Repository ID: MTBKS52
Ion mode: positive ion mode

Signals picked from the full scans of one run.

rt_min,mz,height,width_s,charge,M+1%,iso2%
17.92,422.763,1.5e1,5,-,-,-
17.92,180.982,1.4e1,3,-,-,-
17.93,158.001,2.3e1,4,-,-,-
17.93,187.954,1.9e1,6,-,-,-
17.94,126.965,2.8e1,3,-,-,-
17.94,406.766,1.0e1,6,-,-,-
17.94,408.769,4.4e1,5,-,-,-
17.94,102.018,1.3e1,5,-,-,-
17.95,156.969,3.9e1,5,-,-,-
17.95,110.524,3.0e1,11,-,-,-
17.95,117.939,2.7e1,8,-,-,-
17.95,146.979,1.8e1,4,-,-,-
17.95,136.461,1.3e1,7,-,-,-
17.96,144.984,2.6e1,10,-,-,-
17.96,304.873,2.1e1,10,-,-,-
17.96,238.925,1.4e1,3,-,-,-
17.97,350.851,3.1e1,3,-,-,-
17.97,405.778,2.2e1,6,-,-,-
17.97,185.914,1.8e1,5,-,-,-
17.97,148.471,1.4e1,8,-,-,-
17.98,275.874,4.1e1,4,-,-,-
17.98,293.838,2.3e1,6,-,-,-
17.98,133.971,1.9e1,4,-,-,-
17.98,127.457,1.4e1,4,-,-,-
17.98,163.996,1.4e1,4,-,-,-
17.98,235.944,1.3e1,5,-,-,-
17.98,173.947,1.2e1,3,-,-,-
17.98,111.526,1.1e1,3,-,-,-
17.98,705.507,7.1e0,5,-,-,-
17.99,426.737,1.0e1,3,-,-,-
18.00,334.859,3.9e1,4,-,-,-
18.00,431.713,8.1e0,5,-,-,-
18.00,224.409,7.1e0,6,-,-,-
18.00,147.969,5.1e1,8,-,-,-
18.00,125.472,2.1e1,7,-,-,-
18.00,195.918,2.0e1,9,-,-,-
18.00,131.934,1.8e1,5,-,-,-
18.00,607.611,1.4e1,3,-,-,-
18.00,103.958,1.1e1,4,-,-,-
18.00,124.959,8.1e0,4,-,-,-
